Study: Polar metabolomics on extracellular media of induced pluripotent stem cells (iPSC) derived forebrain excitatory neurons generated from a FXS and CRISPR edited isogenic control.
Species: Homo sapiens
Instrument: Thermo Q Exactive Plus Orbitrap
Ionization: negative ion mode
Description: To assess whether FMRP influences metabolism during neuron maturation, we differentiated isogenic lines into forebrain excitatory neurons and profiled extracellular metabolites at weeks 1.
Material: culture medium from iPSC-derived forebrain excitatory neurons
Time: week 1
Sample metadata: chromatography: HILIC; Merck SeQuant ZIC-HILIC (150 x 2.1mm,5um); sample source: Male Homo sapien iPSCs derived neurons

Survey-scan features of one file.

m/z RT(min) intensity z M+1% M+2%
204.052 3.80 4.3e4 - - -
182.056 3.80 4.0e4 - - -
167.045 3.80 3.7e4 - - -
240.143 3.80 3.5e4 - - -
151.025 3.80 3.5e4 - - -
221.058 3.80 3.3e4 - - -
164.046 3.82 2.4e5 - - -
133.991 3.82 2.0e5 - - -
127.050 3.82 1.4e5 - - -
140.046 3.82 1.3e5 - - -
138.055 3.82 1.1e5 - - -
141.066 3.82 8.0e4 - - -
141.020 3.82 7.3e4 - - -
96.044 3.82 7.2e4 - - -
194.057 3.82 6.8e4 - - -
138.038 3.82 6.4e4 - - -
122.060 3.82 6.3e4 - - -
139.061 3.82 5.6e4 - - -
160.087 3.82 4.7e4 - - -
91.012 3.82 4.4e4 - - -
344.130 3.82 4.0e4 - - -
279.100 3.82 3.9e4 - - -
269.080 3.82 3.4e4 - - -
309.122 3.82 3.2e4 - - -
232.120 3.82 3.1e4 - - -
233.104 3.82 3.1e4 - - -
229.120 3.82 3.0e4 - - -
345.127 3.84 1.8e5 1 21 -
123.030 3.84 8.5e4 - - -
125.071 3.84 5.2e4 - - -
230.041 3.84 4.0e4 - - -
228.100 3.84 3.8e4 - - -
166.050 3.87 1.8e5 - - -
152.001 3.87 1.3e5 - - -
164.034 3.87 4.1e4 - - -
220.101 3.87 3.5e4 - - -
144.066 3.89 1.6e5 - - -
259.055 3.89 4.1e4 - - -
185.154 3.89 3.8e4 - - -
190.048 3.89 3.8e4 - - -
126.030 3.92 7.2e4 - - -
126.055 3.92 6.2e4 - - -
124.039 3.92 6.0e4 - - -
151.014 3.92 5.0e4 - - -
129.045 3.92 4.2e4 - - -
156.056 3.94 2.7e5 - - -
135.067 3.94 2.7e5 - - -
188.057 3.94 2.6e5 - - -
162.078 3.94 2.5e5 - - -
155.035 3.94 2.5e5 - - -
158.071 3.94 2.4e5 - - -
89.013 3.94 2.4e5 - - -
159.030 3.94 2.4e5 - - -
120.019 3.94 2.2e5 - - -
174.066 3.94 2.2e5 - - -
200.057 3.94 2.2e5 - - -
158.035 3.94 2.1e5 - - -
138.030 3.94 2.0e5 - - -
199.073 3.94 2.0e5 - - -
143.035 3.94 1.9e5 - - -
182.046 3.94 1.9e5 - - -
205.073 3.94 1.8e5 - - -
139.050 3.94 1.8e5 - - -
178.061 3.94 1.7e5 - - -
115.050 3.94 1.6e5 - - -
172.070 3.94 1.5e5 - - -
185.046 3.94 1.5e5 - - -
187.073 3.94 1.4e5 - - -
108.032 3.94 1.3e5 - - -
203.057 3.94 1.3e5 - - -
95.060 3.94 1.1e5 - - -
135.038 3.94 9.7e4 - - -
257.116 3.94 9.3e4 - - -
119.035 3.94 9.2e4 - - -
106.036 3.94 9.2e4 - - -
195.067 3.94 8.2e4 - - -
141.030 3.94 8.1e4 - - -
214.109 3.94 7.9e4 - - -
246.100 3.94 7.7e4 - - -
249.089 3.94 7.7e4 - - -
226.085 3.94 7.7e4 - - -
121.003 3.94 7.3e4 - - -
215.105 3.94 7.1e4 - - -
180.041 3.94 7.0e4 - - -
208.062 3.94 6.9e4 - - -
155.045 3.94 6.8e4 - - -
136.998 3.94 6.8e4 - - -
171.030 3.94 6.4e4 - - -
179.093 3.94 6.0e4 - - -
294.111 3.94 5.8e4 - - -
201.041 3.94 5.7e4 - - -
271.095 3.94 5.5e4 - - -
143.070 3.94 5.2e4 - - -
134.894 3.94 5.2e4 - - -
234.100 3.94 5.1e4 - - -
168.077 3.94 4.9e4 - - -
217.109 3.94 4.8e4 - - -
192.041 3.94 4.8e4 - - -
224.057 3.94 4.7e4 - - -
174.030 3.94 4.7e4 - - -
226.092 3.94 4.6e4 - - -
99.055 3.94 4.6e4 - - -
271.132 3.94 4.5e4 - - -
139.006 3.94 4.5e4 - - -
292.132 3.94 4.5e4 - - -
308.127 3.94 4.2e4 - - -
188.046 3.94 4.2e4 - - -
238.093 3.94 4.0e4 - - -
290.116 3.94 3.9e4 - - -
248.115 3.94 3.7e4 - - -
291.112 3.94 3.4e4 - - -
268.132 3.94 3.3e4 - - -
228.932 3.94 9.5e4 - - -
176.046 3.96 1.5e5 - - -
224.104 3.96 1.4e5 - - -
112.984 3.99 3.2e4 - - -
79.956 4.01 6.5e4 - - -
255.089 4.01 6.1e4 - - -
71.013 4.01 5.1e4 - - -
117.020 4.04 2.2e5 - - -
136.990 4.04 9.6e4 - - -
106.044 4.04 7.3e4 - - -
176.065 4.04 5.5e4 - - -
112.003 4.04 4.9e4 - - -
240.108 4.04 3.5e4 - - -
334.897 4.04 3.2e4 - - -
194.905 4.08 3.5e4 - - -
139.014 4.11 7.4e4 - - -
188.939 4.11 3.3e4 - - -
167.057 4.13 1.2e5 - - -
76.987 4.13 6.5e4 - - -
120.032 4.13 5.3e4 - - -
186.041 4.13 4.8e4 - - -
157.086 4.13 4.7e4 - - -
205.092 4.16 4.1e4 - - -
151.039 4.16 3.8e4 - - -
182.056 4.16 3.3e4 - - -
161.054 4.16 3.1e4 - - -
154.946 4.18 3.3e4 - - -
100.984 4.21 7.8e4 - - -
312.012 4.21 5.5e4 - - -
164.890 4.21 4.0e4 - - -
162.959 4.23 1.4e5 - - -
168.049 4.23 6.7e4 - - -
103.039 4.23 3.9e4 - - -
156.942 4.23 3.2e4 - - -
117.020 4.25 2.5e5 - - -
106.043 4.25 8.8e4 - - -
131.060 4.25 6.6e4 - - -
119.048 4.25 6.5e4 - - -
135.050 4.25 6.5e4 - - -
92.013 4.25 6.0e4 - - -
208.062 4.25 5.9e4 - - -
176.093 4.25 5.9e4 - - -
145.059 4.25 5.5e4 - - -
163.070 4.25 5.3e4 - - -
148.070 4.25 5.3e4 - - -
192.089 4.25 5.0e4 - - -
204.052 4.25 4.5e4 - - -
123.038 4.25 4.4e4 - - -
163.050 4.25 3.7e4 - - -
292.096 4.25 3.6e4 - - -
207.052 4.25 3.4e4 - - -
133.015 4.25 3.0e4 - - -
206.046 4.28 8.4e4 - - -
162.041 4.28 5.1e4 - - -
222.097 4.28 5.1e4 - - -
115.003 4.30 1.4e5 - - -
143.070 4.30 6.4e4 - - -
165.018 4.30 6.1e4 - - -
103.998 4.30 5.8e4 - - -
179.093 4.30 4.5e4 - - -
156.066 4.30 4.2e4 - - -
154.025 4.30 4.2e4 - - -
137.940 4.30 4.2e4 - - -
221.068 4.30 4.0e4 - - -
139.006 4.30 3.7e4 - - -
188.939 4.30 3.7e4 - - -
168.077 4.30 3.7e4 - - -
253.145 4.30 3.5e4 - - -
154.946 4.33 4.7e4 - - -
260.094 4.33 4.9e4 - - -
74.992 4.35 4.5e4 - - -
96.019 4.35 3.8e4 - - -
305.079 4.35 3.2e4 - - -
147.038 4.37 3.0e4 - - -
221.104 4.40 1.2e5 - - -
400.112 4.42 1.6e5 1 20 8
110.975 4.42 1.5e5 - - -
281.108 4.42 1.3e5 - - -
175.025 4.42 5.3e4 - - -
254.116 4.42 5.2e4 - - -
194.905 4.42 5.1e4 - - -
163.050 4.42 5.0e4 - - -
175.098 4.42 3.7e4 - - -
188.046 4.42 3.6e4 - - -
186.086 4.42 3.2e4 - - -
117.020 4.45 2.2e5 - - -
115.029 4.45 1.1e5 - - -
197.083 4.45 1.1e5 - - -
117.045 4.45 1.1e5 - - -
149.054 4.45 9.1e4 - - -
137.071 4.45 7.6e4 - - -
282.111 4.45 7.1e4 - - -
217.084 4.45 6.2e4 - - -
186.067 4.45 5.7e4 - - -
176.093 4.45 5.7e4 - - -
216.052 4.45 5.5e4 - - -
129.045 4.45 5.4e4 - - -
174.030 4.45 5.4e4 - - -
192.089 4.45 5.4e4 - - -
160.087 4.45 5.2e4 - - -
127.014 4.45 5.0e4 - - -
109.051 4.45 4.6e4 - - -
121.003 4.45 4.6e4 - - -
83.032 4.45 4.4e4 - - -
190.081 4.45 4.0e4 - - -
151.014 4.45 3.8e4 - - -
188.065 4.45 3.6e4 - - -
198.088 4.47 6.5e4 - - -
141.020 4.47 5.4e4 - - -
124.059 4.47 4.7e4 - - -
163.025 4.47 4.3e4 - - -
194.057 4.47 4.0e4 - - -
147.075 4.47 3.8e4 - - -
215.068 4.50 7.6e4 - - -
122.966 4.50 5.5e4 - - -
148.070 4.50 4.6e4 - - -
136.990 4.50 3.2e4 - - -
116.034 4.52 7.3e4 - - -
84.044 4.52 4.8e4 - - -
176.065 4.52 4.8e4 - - -
125.071 4.52 4.6e4 - - -
157.086 4.52 4.3e4 - - -
221.068 4.52 3.9e4 - - -
103.029 4.52 3.9e4 - - -
192.041 4.52 3.8e4 - - -
130.050 4.52 3.4e4 - - -
398.088 4.52 2.6e5 - - -
219.106 4.54 2.0e5 - - -
73.028 4.57 1.4e5 - - -
100.998 4.59 7.9e4 - - -
165.018 4.59 5.7e4 - - -
79.956 4.59 5.1e4 - - -
245.080 4.59 4.0e4 - - -
303.081 4.59 3.4e4 - - -
129.045 4.59 3.4e4 - - -
163.014 4.59 3.4e4 - - -
112.984 4.59 3.1e4 - - -
74.992 4.62 5.3e4 - - -
240.085 4.62 4.4e4 - - -
180.041 4.64 6.8e4 - - -
154.025 4.64 3.2e4 - - -
143.070 4.67 4.3e4 - - -
130.050 4.67 4.3e4 - - -
84.950 4.69 1.5e5 - - -
134.894 4.69 4.8e4 - - -
243.081 4.69 1.1e5 - - -
232.084 4.71 1.1e5 - - -
207.088 4.71 8.7e4 - - -
109.003 4.71 7.2e4 - - -
96.044 4.71 6.2e4 - - -
100.998 4.71 6.0e4 - - -
141.020 4.71 5.7e4 - - -
121.003 4.71 5.1e4 - - -
144.102 4.71 4.9e4 - - -
198.041 4.71 4.8e4 - - -
148.070 4.71 4.4e4 - - -
168.077 4.71 4.2e4 - - -
153.066 4.71 4.2e4 - - -
85.039 4.71 3.1e4 - - -
117.020 4.74 2.4e5 - - -
166.061 4.74 2.0e5 - - -
193.072 4.74 1.3e5 - - -
144.019 4.74 1.1e5 - - -
235.073 4.74 7.1e4 - - -
215.057 4.74 6.9e4 - - -
119.048 4.74 6.7e4 - - -
206.068 4.74 6.4e4 - - -
186.041 4.74 5.9e4 - - -
145.059 4.74 5.1e4 - - -
171.030 4.74 4.8e4 - - -
174.086 4.74 4.8e4 - - -
123.038 4.74 4.6e4 - - -
120.032 4.74 4.4e4 - - -
162.041 4.74 4.3e4 - - -
310.029 4.74 4.3e4 - - -
211.082 4.74 4.2e4 - - -
93.027 4.74 4.1e4 - - -
228.053 4.74 4.0e4 - - -
181.072 4.74 3.5e4 - - -
228.064 4.74 3.4e4 - - -
192.077 4.76 5.8e4 - - -
107.060 4.76 4.8e4 - - -
241.072 4.76 4.0e4 - - -
281.099 4.76 3.6e4 - - -
126.030 4.79 5.4e4 - - -
356.160 4.79 4.0e4 - - -
457.098 4.79 3.3e4 - - -
88.039 4.81 7.9e4 - - -
166.017 4.81 7.0e4 - - -
171.102 4.81 6.3e4 - - -
353.116 4.81 4.9e4 - - -
348.107 4.81 4.5e4 - - -
156.066 4.81 4.1e4 - - -
391.126 4.83 9.8e4 - - -
208.062 4.83 6.6e4 - - -
254.105 4.83 6.3e4 - - -
268.096 4.83 5.4e4 - - -
139.062 4.83 5.2e4 - - -
247.095 4.83 3.5e4 - - -
234.063 4.83 3.1e4 - - -
310.143 4.83 3.0e4 - - -
135.970 4.86 1.3e5 - - -
190.036 4.86 1.1e5 - - -
229.072 4.86 7.7e4 - - -
149.082 4.86 6.9e4 - - -
100.932 4.86 6.4e4 - - -
148.070 4.86 4.4e4 - - -
110.071 4.86 4.3e4 - - -
343.073 4.86 3.6e4 - - -
241.108 4.86 3.4e4 - - -
134.071 4.88 2.4e5 - - -
180.077 4.88 1.1e5 - - -
165.091 4.88 9.3e4 - - -
139.014 4.88 7.5e4 - - -
126.030 4.88 7.0e4 - - -
179.093 4.88 5.9e4 - - -
248.054 4.88 4.1e4 - - -
298.107 4.88 3.0e4 - - -
270.100 4.88 3.0e4 - - -
236.093 4.89 5.8e4 - - -
293.176 4.90 2.4e5 1 20 -
408.142 4.90 2.1e5 - - -
164.003 4.90 1.9e5 - - -
164.091 4.90 1.9e5 - - -
538.194 4.90 1.5e5 - - -
279.039 4.90 9.6e4 - - -
112.050 4.90 8.7e4 - - -
126.019 4.90 8.0e4 - - -
306.058 4.90 7.6e4 - - -
205.062 4.90 7.1e4 - - -
550.150 4.90 6.5e4 - - -
154.086 4.90 6.4e4 - - -
176.093 4.90 5.3e4 - - -
72.992 4.90 5.2e4 - - -
106.044 4.90 5.0e4 - - -
236.079 4.90 4.5e4 - - -
194.056 4.90 4.4e4 - - -
578.187 4.90 4.3e4 1 30 -
233.154 4.90 4.1e4 - - -
190.050 4.90 3.7e4 - - -
313.130 4.90 3.6e4 - - -
257.104 4.90 3.4e4 - - -
239.093 4.90 3.3e4 - - -
292.192 4.90 3.2e4 - - -
227.057 4.90 3.2e4 - - -
226.092 4.91 4.1e4 - - -
204.064 4.93 2.8e5 - - -
416.098 4.93 1.8e5 1 18 -
186.092 4.93 1.6e5 - - -
101.023 4.93 1.0e5 - - -
144.081 4.93 8.7e4 - - -
244.084 4.93 7.9e4 - - -
222.030 4.93 7.5e4 - - -
265.148 4.93 6.8e4 - - -
129.045 4.93 5.8e4 - - -
390.124 4.93 5.7e4 - - -
401.133 4.93 5.6e4 - - -
149.060 4.93 4.9e4 - - -
224.027 4.93 4.9e4 - - -
532.177 4.93 4.8e4 - - -
157.086 4.93 4.8e4 - - -
269.104 4.93 4.6e4 - - -
281.036 4.93 4.6e4 - - -
238.040 4.93 4.1e4 - - -
223.109 4.93 4.0e4 - - -
514.190 4.93 4.0e4 - - -
293.128 4.93 3.7e4 - - -
292.132 4.93 3.7e4 - - -
264.125 4.93 3.5e4 - - -
353.139 4.93 3.1e4 - - -
411.103 4.93 3.1e4 - - -
311.114 4.93 4.2e4 - - -
516.200 4.93 3.8e4 1 43 -
386.075 4.93 3.5e4 - - -
243.062 4.95 2.0e5 - - -
238.128 4.95 1.3e5 - - -
72.008 4.95 1.1e5 - - -
100.932 4.95 8.7e4 - - -
227.093 4.95 7.5e4 - - -
539.198 4.95 5.4e4 1 16 -
281.151 4.95 5.4e4 - - -
222.062 4.95 5.1e4 - - -
386.182 4.95 4.6e4 - - -
245.079 4.95 4.0e4 - - -
224.068 4.95 3.7e4 - - -
273.076 4.95 3.3e4 - - -
387.066 4.96 8.1e4 1 23 12
683.268 4.96 3.7e4 1 39 -
